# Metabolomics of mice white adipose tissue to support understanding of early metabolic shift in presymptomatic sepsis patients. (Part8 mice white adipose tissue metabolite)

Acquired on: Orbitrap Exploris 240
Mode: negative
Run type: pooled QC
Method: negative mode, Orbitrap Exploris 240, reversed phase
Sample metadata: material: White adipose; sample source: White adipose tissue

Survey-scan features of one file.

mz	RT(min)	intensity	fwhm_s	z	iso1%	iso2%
504.918	5.35	8.5e4	3	-	-	-
579.904	5.35	8.1e4	3	-	-	-
480.967	5.35	7.9e4	3	-	-	-
309.110	5.35	7.8e4	3	-	-	-
506.915	5.35	7.4e4	3	-	-	-
412.064	5.35	7.3e4	3	-	-	-
460.046	5.35	6.4e4	3	-	-	-
511.989	5.35	6.1e4	3	-	-	-
131.035	5.35	5.4e4	2	-	-	-
528.953	5.35	4.5e4	3	-	-	-
248.887	5.36	1.3e5	25	-	-	-
138.907	5.36	1.1e5	27	-	-	-
292.130	5.36	1.0e5	3	-	-	-
204.897	5.36	5.3e4	22	-	-	-
187.861	5.37	1.9e5	26	-	-	-
238.858	5.37	1.3e5	26	-	-	-
185.845	5.37	1.3e5	26	-	-	-
197.890	5.37	1.3e5	25	-	-	-
240.855	5.37	7.8e4	26	-	-	-
298.835	5.37	4.8e4	17	-	-	-
195.874	5.37	4.4e4	26	-	-	-
182.897	5.39	1.2e5	26	-	-	-
312.095	5.39	1.2e5	3	-	-	-
390.954	5.39	5.8e4	2	-	-	-
167.928	5.40	1.0e5	25	-	-	-
258.916	5.40	8.4e4	26	-	-	-
337.861	5.40	4.4e4	25	-	-	-
230.843	5.40	3.4e4	7	-	-	-
180.973	5.41	2.0e5	43	-	-	-
210.885	5.41	5.8e4	26	-	-	-
476.776	5.41	5.6e4	21	-	-	-
521.774	5.41	4.8e4	25	-	-	-
472.834	5.41	4.6e4	16	-	-	-
199.887	5.41	4.5e4	25	-	-	-
210.867	5.41	4.0e4	23	-	-	-
189.858	5.42	1.5e5	27	-	-	-
214.880	5.42	4.1e4	8	-	-	-
250.884	5.42	4.1e4	22	-	-	-
242.852	5.42	3.8e4	25	-	-	-
479.988	5.43	1.7e5	3	-	-	-
434.990	5.43	1.5e5	3	-	-	-
580.921	5.43	1.3e5	3	-	-	-
265.119	5.43	1.2e5	3	-	-	-
424.961	5.43	6.7e4	2	-	-	-
403.052	5.43	5.5e4	2	-	-	-
570.892	5.44	5.3e4	3	-	-	-
233.096	5.44	4.5e4	3	-	-	-
136.872	5.44	4.4e4	25	-	-	-
384.988	5.45	1.0e5	3	-	-	-
149.887	5.45	9.5e4	25	-	-	-
207.919	5.45	8.1e4	25	-	-	-
374.959	5.45	7.0e4	3	-	-	-
296.100	5.45	6.5e4	3	-	-	-
395.017	5.45	6.1e4	3	-	-	-
158.847	5.45	4.8e4	11	-	-	-
185.884	5.45	4.7e4	25	-	-	-
376.956	5.45	4.5e4	3	-	-	-
151.884	5.45	3.6e4	25	-	-	-
265.877	5.45	3.3e4	25	-	-	-
275.906	5.45	3.3e4	25	-	-	-
164.836	5.47	1.9e5	38	-	-	-
183.848	5.47	1.9e5	26	-	-	-
153.900	5.47	1.3e5	25	-	-	-
193.877	5.47	1.2e5	25	-	-	-
308.864	5.47	8.5e4	26	-	-	-
279.099	5.47	8.4e4	3	-	-	-
316.801	5.47	8.3e4	8	-	-	-
320.886	5.47	7.8e4	27	-	-	-
203.906	5.47	7.2e4	19	-	-	-
554.720	5.47	6.3e4	25	-	-	-
334.864	5.47	5.6e4	27	-	-	-
297.827	5.47	5.3e4	25	-	-	-
335.862	5.47	5.2e4	25	-	-	-
318.798	5.47	5.0e4	8	-	-	-
404.846	5.47	4.7e4	25	-	-	-
466.817	5.47	4.0e4	25	-	-	-
130.875	5.47	3.9e4	26	-	-	-
155.897	5.47	3.8e4	25	-	-	-
325.833	5.47	3.6e4	7	-	-	-
252.830	5.47	3.5e4	8	-	-	-
174.829	5.47	3.3e4	25	-	-	-
166.833	5.47	3.1e4	12	-	-	-
170.833	5.48	1.5e5	10	-	-	-
161.850	5.48	9.9e4	8	-	-	-
168.836	5.48	9.1e4	50	-	-	-
172.830	5.48	8.2e4	27	-	-	-
243.890	5.48	5.5e4	24	-	-	-
143.865	5.48	3.7e4	48	-	-	-
122.894	5.49	4.4e4	8	-	-	-
363.050	5.50	1.9e5	5	-	-	-
376.010	5.50	1.7e5	5	-	-	-
321.001	5.50	1.6e5	5	-	-	-
263.026	5.50	1.2e5	2	-	-	-
296.987	5.50	1.2e5	5	-	-	-
315.049	5.50	1.1e5	5	-	-	-
309.013	5.50	9.0e4	2	-	-	-
298.984	5.50	7.2e4	5	-	-	-
265.083	5.50	5.9e4	3	-	-	-
638.917	5.50	5.3e4	5	-	-	-
326.060	5.51	1.8e5	4	-	-	-
386.039	5.51	1.7e5	5	-	-	-
316.057	5.51	9.1e4	4	-	-	-
185.947	5.51	9.1e4	3	-	-	-
157.931	5.51	8.9e4	5	-	-	-
346.007	5.51	8.8e4	4	-	-	-
306.028	5.51	7.5e4	3	-	-	-
199.007	5.51	7.5e4	5	-	-	-
604.112	5.51	7.4e4	2	-	-	-
255.045	5.51	7.1e4	3	-	-	-
175.942	5.51	6.7e4	6	-	-	-
458.153	5.51	6.2e4	3	-	-	-
290.057	5.51	5.7e4	3	-	-	-
401.181	5.51	5.6e4	3	-	-	-
528.189	5.51	5.3e4	3	-	-	-
515.164	5.51	4.5e4	3	-	-	-
186.934	5.51	4.2e4	4	-	-	-
189.940	5.51	3.7e4	7	-	-	-
662.158	5.52	2.0e5	3	1	27	-
154.089	5.52	1.9e5	3	-	-	-
188.941	5.52	1.8e5	3	-	-	-
240.109	5.52	1.5e5	3	-	-	-
591.107	5.52	1.3e5	3	-	-	-
125.036	5.52	1.2e5	3	-	-	-
302.080	5.52	1.2e5	3	-	-	-
229.937	5.52	1.1e5	5	-	-	-
162.983	5.52	1.1e5	9	-	-	-
486.180	5.52	1.0e5	3	-	-	-
603.107	5.52	9.7e4	3	-	-	-
443.180	5.52	9.2e4	3	-	-	-
300.066	5.52	9.1e4	3	-	-	-
718.230	5.52	8.3e4	3	-	-	-
449.172	5.52	8.2e4	3	-	-	-
382.011	5.52	8.0e4	2	-	-	-
143.952	5.52	7.9e4	3	-	-	-
570.285	5.52	7.7e4	3	-	-	-
343.007	5.52	7.6e4	3	-	-	-
180.034	5.52	7.3e4	4	-	-	-
344.006	5.52	6.6e4	4	-	-	-
274.062	5.52	5.9e4	3	-	-	-
272.047	5.52	5.3e4	4	-	-	-
205.035	5.52	5.3e4	3	-	-	-
203.087	5.52	5.1e4	3	-	-	-
581.150	5.52	5.1e4	3	-	-	-
331.115	5.52	5.1e4	3	-	-	-
511.133	5.52	4.9e4	3	-	-	-
448.010	5.52	4.9e4	3	-	-	-
191.020	5.52	4.7e4	4	-	-	-
201.071	5.52	4.3e4	4	-	-	-
295.999	5.52	4.3e4	3	-	-	-
659.094	5.52	3.9e4	3	-	-	-
342.007	5.52	3.6e4	3	-	-	-
366.131	5.52	3.5e4	3	-	-	-
141.936	5.52	3.4e4	6	-	-	-
593.107	5.52	3.1e4	3	-	-	-
503.101	5.53	1.9e5	4	1	43	-
267.079	5.53	1.6e5	3	-	-	-
399.083	5.53	1.0e5	5	-	-	-
357.051	5.53	1.0e5	3	-	-	-
639.247	5.53	9.3e4	3	-	-	-
110.976	5.53	5.9e4	5	-	-	-
467.124	5.53	5.3e4	3	-	-	-
399.171	5.53	5.2e4	3	-	-	-
405.073	5.53	4.3e4	5	-	-	-
465.983	5.53	4.0e4	4	-	-	-
433.133	5.53	3.5e4	3	-	-	-
365.948	5.54	1.7e5	3	-	-	-
377.974	5.54	1.5e5	3	-	-	-
463.983	5.54	1.4e5	5	-	-	-
367.945	5.54	1.2e5	3	1	18	-
316.038	5.54	8.9e4	5	-	-	-
512.123	5.54	8.6e4	3	-	-	-
329.057	5.54	6.0e4	4	-	-	-
320.173	5.54	5.8e4	2	-	-	-
384.010	5.54	4.4e4	3	-	-	-
609.913	5.54	4.3e4	5	-	-	-
126.905	5.54	3.6e4	7	-	-	-
453.954	5.54	3.1e4	4	-	-	-
505.079	5.55	1.9e5	2	-	-	-
330.022	5.55	4.2e4	3	-	-	-
291.942	5.57	1.9e5	3	-	-	-
301.970	5.57	1.8e5	3	-	-	-
550.111	5.57	1.7e5	3	-	-	-
467.933	5.57	1.3e5	3	-	-	-
312.951	5.57	1.2e5	3	-	-	-
371.266	5.57	8.0e4	3	-	-	-
435.112	5.57	6.2e4	3	-	-	-
253.968	5.57	5.8e4	3	-	-	-
147.045	5.57	5.4e4	3	-	-	-
103.920	5.57	3.6e4	6	-	-	-
298.965	5.58	2.0e5	3	-	-	-
376.981	5.58	1.5e5	4	-	-	-
455.932	5.58	1.2e5	3	-	-	-
367.960	5.58	1.0e5	3	-	-	-
377.989	5.58	1.0e5	3	-	-	-
288.937	5.58	6.9e4	3	-	-	-
300.963	5.58	6.7e4	3	-	-	-
318.012	5.58	6.3e4	6	-	-	-
280.041	5.58	5.9e4	3	-	-	-
422.987	5.58	5.6e4	3	-	-	-
366.952	5.58	5.2e4	3	-	-	-
